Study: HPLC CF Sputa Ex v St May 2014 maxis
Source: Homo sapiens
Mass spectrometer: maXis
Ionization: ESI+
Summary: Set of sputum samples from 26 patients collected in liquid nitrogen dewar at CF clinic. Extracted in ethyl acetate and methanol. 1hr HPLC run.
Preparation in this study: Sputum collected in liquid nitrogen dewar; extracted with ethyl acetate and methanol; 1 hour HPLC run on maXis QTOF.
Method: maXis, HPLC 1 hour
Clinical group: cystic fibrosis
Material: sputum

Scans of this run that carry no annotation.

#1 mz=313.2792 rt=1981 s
295.197:43.9; 260.881:53.1; 252.184:43.9; 237.996:53.1; 225.168:49.0; 217.049:43.9; 216.127:52.1; 215.858:43.9; 207.086:47.9; 196.999:44.9; 195.123:45.9; 192.957:50.0; 185.019:43.9; 181.049:51.0; 174.143:45.9; 167.038:53.1; 163.020:50.0; 157.029:55.1; 149.133:46.9; 139.033:45.9; 138.970:45.9; 136.933:100.0; 136.109:50.0; 135.078:46.9; 125.004:85.7; 119.021:59.2; 118.917:46.9; 88.099:61.2

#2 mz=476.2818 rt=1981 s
437.202:11.0; 433.228:11.5; 393.169:8.9; 339.294:12.9; 339.130:17.6; 314.278:23.4; 313.275:100.0; 313.206:11.4; 308.301:18.1; 274.831:8.4; 258.252:8.7; 257.255:12.9; 240.253:8.5; 240.104:8.4; 239.235:22.2; 219.137:8.2; 199.143:8.2; 195.014:9.0; 193.029:9.2; 164.012:26.2; 163.145:9.0; 146.983:9.9; 145.997:8.9; 139.141:9.5; 135.118:12.2; 120.965:30.3; 102.889:8.5; 99.055:8.4

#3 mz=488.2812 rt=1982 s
485.273:15.8; 469.365:15.5; 462.374:15.8; 446.232:31.6; 445.234:100.0; 429.238:20.4; 427.218:25.3; 419.180:17.8; 401.487:16.1; 387.338:16.4; 365.272:20.1; 363.243:16.8; 362.281:16.4; 341.136:16.4; 326.283:28.3; 325.320:15.8; 325.275:46.0; 323.167:18.8; 282.906:16.1; 273.076:15.8; 220.934:18.4; 195.028:16.8; 194.998:33.2; 176.997:33.9; 159.973:16.8; 157.029:18.8; 123.086:16.8; 82.007:18.8

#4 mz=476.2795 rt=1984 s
434.221:16.2; 339.292:36.3; 331.267:16.2; 313.274:100.0; 275.111:15.2; 267.048:20.4; 257.244:22.3; 251.051:16.5; 239.233:15.2; 233.114:14.9; 213.008:15.9; 210.978:17.2; 195.067:15.5; 195.001:20.7; 189.164:18.1; 185.070:15.9; 183.098:15.9; 177.084:18.8; 168.863:17.2; 162.972:15.9; 151.985:14.9; 146.001:29.1; 135.118:19.7; 131.067:18.1; 127.057:22.3; 120.966:14.6; 111.957:22.0; 75.034:15.5

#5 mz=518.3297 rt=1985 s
518.326:2.5; 461.246:3.4; 460.261:6.4; 459.250:22.8; 394.466:2.0; 336.261:2.5; 335.261:2.0; 332.959:1.8; 324.190:1.8; 323.160:2.3; 315.276:6.1; 314.277:23.7; 313.369:2.0; 313.274:91.3; 257.248:9.8; 240.245:2.4; 239.239:4.9; 206.061:2.8; 203.011:2.4; 184.076:4.7; 147.986:6.3; 146.982:100.0; 145.138:1.9; 139.155:1.8; 131.110:1.9; 125.135:1.7; 123.118:3.4; 85.907:1.8

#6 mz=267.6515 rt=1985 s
254.158:45.8; 240.111:51.0; 212.150:59.4; 210.967:52.1; 203.141:82.3; 201.202:49.0; 200.203:46.9; 197.086:55.2; 192.956:47.9; 185.131:62.5; 184.889:46.9; 184.076:85.4; 183.080:51.0; 179.071:51.0; 176.109:45.8; 165.086:59.4; 162.947:87.5; 158.963:47.9; 140.050:47.9; 139.082:44.8; 136.930:100.0; 136.088:66.7; 136.049:55.2; 133.064:51.0; 129.121:49.0; 124.995:49.0; 118.921:45.8; 88.006:44.8

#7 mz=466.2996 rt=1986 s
463.269:71.0; 437.196:49.0; 419.180:45.0; 406.262:48.0; 391.242:49.0; 351.176:45.0; 349.210:48.0; 333.173:45.0; 326.302:65.0; 325.274:100.0; 317.204:60.0; 290.294:60.0; 275.183:46.0; 265.115:47.0; 260.126:47.0; 249.120:48.0; 243.023:44.0; 233.837:51.0; 211.094:45.0; 197.117:51.0; 192.960:55.0; 184.072:48.0; 175.100:53.0; 165.170:52.0; 165.052:49.0; 155.039:62.0; 134.107:54.0; 124.012:44.0

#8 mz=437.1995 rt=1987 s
437.193:100.0; 434.269:30.7; 420.178:25.0; 405.184:25.5; 393.167:26.6; 365.235:27.6; 363.194:26.0; 352.082:30.2; 335.178:24.0; 335.082:23.4; 324.176:25.5; 323.157:46.9; 306.843:24.0; 304.147:29.2; 303.125:98.4; 279.149:25.0; 241.046:27.1; 231.178:30.7; 226.261:24.0; 212.147:30.7; 209.082:27.1; 208.071:26.6; 194.088:24.0; 184.072:32.3; 180.947:23.4; 173.981:24.5; 166.037:27.6; 140.147:27.6

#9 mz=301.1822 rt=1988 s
299.166:35.6; 274.989:44.3; 265.137:38.3; 256.124:32.2; 245.051:40.9; 232.928:47.8; 212.155:34.8; 211.128:44.3; 206.043:100.0; 201.058:35.6; 199.108:43.5; 193.056:40.0; 190.989:33.9; 181.035:53.0; 176.817:40.9; 172.111:33.0; 170.040:44.3; 168.060:36.5; 164.007:50.4; 158.926:40.0; 151.006:36.5; 149.842:34.8; 137.092:33.9; 136.932:39.1; 128.072:50.4; 120.955:33.0; 118.923:44.3; 116.059:38.3

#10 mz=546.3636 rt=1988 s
543.295:5.8; 479.338:4.4; 460.247:6.8; 387.303:4.6; 363.286:4.4; 343.671:4.6; 340.975:4.3; 340.296:5.9; 339.291:11.3; 338.095:4.0; 323.148:4.0; 313.268:4.9; 305.198:5.0; 279.116:5.6; 258.112:4.8; 256.945:3.9; 229.922:4.2; 208.003:6.3; 186.076:4.0; 185.077:11.3; 184.074:100.0; 173.082:4.2; 170.009:4.4; 155.010:3.9; 146.982:9.1; 144.074:4.6; 133.985:4.3; 125.019:4.6

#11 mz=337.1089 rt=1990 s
337.106:100.0; 335.215:58.3; 335.184:41.0; 324.681:19.8; 317.198:37.8; 317.144:18.0; 277.034:31.3; 275.074:19.1; 275.037:29.9; 240.105:28.1; 239.992:18.7; 237.236:17.6; 236.236:21.6; 223.033:17.6; 206.114:18.0; 199.076:20.1; 187.116:18.0; 179.115:22.7; 176.064:20.1; 163.155:17.6; 163.068:18.0; 160.972:61.1; 158.979:77.7; 139.088:19.1; 137.092:17.3; 129.077:22.3; 121.112:23.7; 109.099:19.1

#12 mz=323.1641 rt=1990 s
317.232:40.9; 281.923:37.4; 281.856:40.9; 270.928:38.3; 261.069:41.7; 245.066:53.9; 229.159:38.3; 229.075:31.3; 228.976:33.0; 222.001:37.4; 216.048:38.3; 210.972:40.0; 207.069:44.3; 192.974:33.9; 185.089:49.6; 184.075:37.4; 182.013:35.6; 173.053:33.9; 172.070:100.0; 166.058:33.9; 163.073:35.6; 160.109:71.3; 158.980:72.2; 153.094:35.6; 140.922:42.6; 136.074:37.4; 136.002:40.0; 115.093:41.7

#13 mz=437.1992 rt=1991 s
433.283:33.3; 391.211:38.3; 372.300:44.7; 371.150:62.4; 339.238:33.3; 331.217:34.0; 331.144:33.3; 303.121:100.0; 290.881:39.7; 279.151:37.6; 257.063:34.8; 207.137:38.3; 205.088:35.5; 204.149:41.1; 195.765:34.0; 184.077:39.0; 169.053:34.8; 167.064:36.2; 166.045:44.0; 163.081:36.2; 155.010:34.8; 149.103:39.0; 137.134:37.6; 132.091:35.5; 132.029:39.0; 130.087:41.1; 124.089:33.3; 123.114:36.2

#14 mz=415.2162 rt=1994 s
393.207:10.5; 387.264:10.1; 335.157:10.7; 313.210:14.2; 278.310:10.5; 236.041:12.7; 221.087:9.8; 202.132:10.1; 195.988:10.9; 193.123:10.1; 184.079:13.1; 180.961:9.8; 180.178:13.1; 179.077:12.7; 179.056:10.1; 163.024:10.7; 145.098:10.1; 135.081:40.3; 134.891:11.6; 133.065:19.0; 131.083:11.2; 128.949:11.2; 120.090:16.0; 119.087:100.0; 118.882:9.8; 117.077:10.9; 65.954:10.1; 60.889:10.7

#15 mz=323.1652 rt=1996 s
261.087:51.2; 253.145:53.5; 247.097:52.3; 237.963:55.8; 206.057:50.0; 193.145:52.3; 192.965:73.3; 189.140:59.3; 184.085:47.7; 184.009:57.0; 183.128:57.0; 178.126:59.3; 175.034:59.3; 172.074:74.4; 169.098:61.6; 167.085:48.8; 161.958:57.0; 159.127:67.4; 159.068:91.8; 154.095:47.7; 151.145:55.8; 150.979:55.8; 137.089:46.5; 136.933:100.0; 136.120:52.3; 130.074:51.2; 129.071:48.8; 122.064:75.6

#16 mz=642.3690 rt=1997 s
540.330:21.3; 355.288:13.2; 340.898:13.7; 340.294:40.8; 339.292:100.0; 333.162:13.7; 323.159:14.0; 316.227:13.4; 307.192:20.5; 303.689:16.1; 294.112:14.5; 294.077:20.0; 288.924:12.9; 288.151:12.9; 276.025:15.0; 272.016:15.0; 259.166:22.6; 257.172:13.7; 250.057:22.6; 233.287:16.6; 220.068:13.2; 200.141:19.2; 188.092:72.1; 170.083:32.4; 152.072:40.0; 149.130:13.4; 140.071:25.8; 122.062:26.3

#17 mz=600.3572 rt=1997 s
517.330:31.8; 516.320:45.9; 332.260:30.0; 323.158:56.5; 298.311:41.2; 291.163:53.5; 288.911:31.2; 276.058:62.9; 250.049:31.2; 249.111:38.8; 243.119:32.9; 234.074:34.1; 232.174:40.6; 220.069:30.6; 220.039:44.1; 206.103:100.0; 189.096:35.3; 188.092:80.0; 179.098:29.4; 166.161:35.3; 152.071:63.5; 141.081:29.4; 136.938:31.2; 135.111:34.1; 130.124:32.3; 126.075:30.6; 124.081:45.3; 123.072:31.8

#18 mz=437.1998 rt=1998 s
437.194:100.0; 434.287:22.2; 418.300:17.3; 390.358:17.7; 388.874:18.8; 377.196:20.7; 349.219:18.4; 340.223:17.3; 335.156:17.3; 332.209:25.2; 327.151:21.1; 323.156:38.4; 319.251:18.0; 303.131:35.7; 279.166:19.9; 277.183:20.7; 270.140:17.3; 265.079:19.5; 259.093:23.7; 237.169:18.4; 231.094:18.8; 230.085:20.3; 220.148:17.3; 179.061:18.8; 165.173:17.7; 149.134:19.5; 135.078:21.4; 132.862:17.7

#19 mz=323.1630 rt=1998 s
323.164:36.5; 300.109:32.1; 291.886:42.3; 283.743:40.1; 277.030:35.8; 237.105:33.6; 228.976:37.2; 200.169:32.8; 198.095:39.4; 195.988:42.3; 192.958:37.2; 190.131:33.6; 183.042:31.4; 173.088:32.1; 172.076:97.8; 163.981:40.9; 163.119:43.1; 160.975:100.0; 160.006:40.1; 159.092:33.6; 159.067:77.4; 158.974:51.1; 158.057:34.3; 155.863:35.0; 146.072:39.4; 136.934:50.3; 129.072:41.6; 118.142:42.3

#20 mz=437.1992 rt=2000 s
437.198:100.0; 435.295:30.9; 434.281:33.5; 434.225:31.6; 417.265:31.6; 375.265:34.9; 361.238:32.9; 345.288:36.2; 325.172:29.6; 323.156:48.0; 307.052:31.6; 304.126:39.5; 303.128:79.0; 292.902:29.6; 267.123:30.9; 266.298:33.5; 261.145:36.8; 253.195:34.9; 244.168:31.6; 209.008:29.6; 205.156:42.8; 172.996:30.3; 163.112:35.5; 162.949:34.2; 141.062:30.9; 138.069:30.3; 137.135:35.5; 123.905:34.2

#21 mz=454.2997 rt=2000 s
451.182:7.0; 433.239:5.6; 358.285:5.4; 353.229:7.5; 327.183:5.3; 323.159:18.5; 314.279:16.8; 313.274:100.0; 292.144:6.0; 284.268:8.5; 283.267:30.8; 283.077:5.3; 282.322:6.0; 282.281:10.4; 279.818:5.6; 258.251:5.3; 239.236:7.2; 219.040:6.4; 210.973:5.2; 209.125:6.5; 202.207:9.0; 201.209:8.2; 200.201:28.2; 185.157:6.3; 180.063:6.7; 178.097:5.3; 138.097:5.2; 121.014:5.2

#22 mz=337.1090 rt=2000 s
335.162:16.1; 319.870:20.4; 306.154:17.2; 288.124:16.1; 241.074:16.1; 221.013:20.8; 203.097:18.3; 194.105:15.8; 176.896:20.8; 171.920:16.1; 163.000:16.5; 162.970:22.6; 160.976:38.0; 158.977:100.0; 157.932:19.0; 155.109:19.7; 149.099:17.2; 149.057:19.4; 143.076:19.0; 141.026:22.6; 136.934:14.0; 135.078:15.4; 129.072:29.8; 128.956:17.2; 128.068:15.1; 124.007:15.8; 123.083:19.4; 115.027:16.1

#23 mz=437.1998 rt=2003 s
437.196:96.6; 387.244:54.8; 371.253:32.9; 335.147:55.5; 324.157:57.5; 323.159:61.6; 321.137:36.3; 317.138:53.4; 311.140:38.4; 304.129:60.3; 303.124:100.0; 295.040:33.6; 287.237:32.9; 259.092:53.4; 255.113:32.9; 233.159:34.9; 231.172:58.2; 225.111:52.7; 210.191:63.7; 209.148:38.4; 208.200:43.1; 201.123:34.9; 189.011:35.6; 179.146:32.2; 163.119:37.7; 151.040:34.9; 135.081:32.2; 123.097:35.6

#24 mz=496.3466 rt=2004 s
478.332:4.0; 437.202:30.0; 386.137:5.5; 385.154:3.5; 333.137:3.9; 323.173:4.2; 314.277:5.4; 313.273:6.7; 301.178:4.7; 296.353:3.4; 259.104:5.3; 257.143:4.2; 256.311:3.2; 244.228:5.1; 233.053:3.7; 209.151:3.3; 185.077:6.4; 184.075:100.0; 178.091:3.2; 170.097:3.2; 167.979:13.9; 166.063:4.5; 162.947:4.7; 149.906:3.7; 137.005:3.2; 125.007:6.7; 124.939:5.3; 121.117:3.2

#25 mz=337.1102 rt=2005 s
313.204:17.6; 278.873:12.7; 270.277:16.1; 264.302:13.3; 240.182:14.1; 235.067:14.1; 229.111:22.8; 228.116:15.8; 217.058:14.1; 203.125:15.6; 184.073:25.1; 181.930:11.8; 176.957:12.1; 165.040:14.7; 164.032:14.7; 162.969:25.1; 161.968:12.7; 160.973:100.0; 160.852:12.1; 159.981:12.7; 158.977:60.8; 155.067:13.0; 136.924:12.7; 135.087:13.5; 130.077:17.9; 129.071:44.7; 123.007:12.7; 118.118:13.3

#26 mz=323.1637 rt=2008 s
309.101:34.2; 252.130:36.6; 211.100:28.6; 200.141:29.2; 198.092:32.9; 197.083:30.4; 196.074:31.7; 192.954:59.0; 189.131:28.0; 189.041:29.8; 186.089:29.2; 184.076:36.6; 173.098:31.7; 173.077:56.5; 172.078:100.0; 163.109:29.8; 161.104:33.5; 160.974:60.3; 159.067:87.6; 158.982:37.9; 149.055:32.3; 136.936:28.0; 135.076:27.3; 130.914:34.8; 130.067:34.2; 129.069:29.8; 47.924:34.2; 44.998:27.3

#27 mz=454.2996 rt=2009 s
451.186:2.5; 385.123:2.4; 323.225:2.4; 323.163:6.5; 315.280:6.2; 314.278:25.8; 313.274:100.0; 302.201:2.2; 284.268:3.6; 283.265:8.6; 282.280:32.7; 276.121:2.1; 257.246:2.7; 251.067:2.2; 247.269:2.3; 239.237:4.3; 219.921:2.4; 219.210:2.4; 218.218:2.7; 200.201:15.8; 197.952:2.0; 173.022:6.3; 155.010:4.0; 152.164:2.5; 140.182:2.1; 140.148:2.5; 123.129:2.2; 115.037:2.2

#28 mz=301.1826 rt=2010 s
298.355:33.3; 280.094:43.7; 265.095:37.8; 263.915:27.4; 261.086:31.9; 249.074:28.9; 229.199:32.6; 218.011:30.4; 210.978:33.3; 209.016:29.6; 196.152:28.1; 191.037:32.6; 184.074:38.5; 180.928:35.5; 178.981:34.1; 171.038:43.0; 167.061:30.4; 162.950:48.9; 162.004:30.4; 161.963:45.2; 157.012:27.4; 156.970:29.6; 155.111:29.6; 144.020:40.0; 137.073:33.3; 136.933:100.0; 123.048:34.1; 118.920:51.1

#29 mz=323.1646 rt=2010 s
321.126:17.0; 280.144:20.8; 245.104:20.8; 229.982:21.5; 215.100:21.1; 214.127:15.8; 212.112:26.8; 200.105:18.1; 194.915:15.5; 186.105:15.5; 184.077:33.2; 177.974:15.8; 174.086:16.6; 173.087:16.2; 172.079:100.0; 160.971:50.9; 160.099:16.2; 160.071:33.2; 159.070:61.1; 158.976:32.4; 158.070:21.1; 146.038:20.0; 143.083:21.5; 141.156:17.4; 139.024:19.6; 136.933:24.5; 88.057:19.3; 76.955:17.7

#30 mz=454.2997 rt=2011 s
451.209:1.7; 348.840:1.6; 323.156:1.8; 317.110:1.8; 316.282:2.0; 315.278:4.1; 314.278:17.6; 313.274:100.0; 283.281:5.1; 283.266:5.8; 282.281:20.7; 281.283:1.7; 257.296:1.8; 257.252:3.3; 239.236:9.3; 200.201:6.8; 185.804:1.5; 185.155:2.7; 173.150:1.8; 173.022:2.5; 158.038:1.7; 155.010:5.3; 153.092:1.7; 148.924:1.8; 142.030:2.6; 125.019:1.6; 123.117:2.5; 106.041:1.5
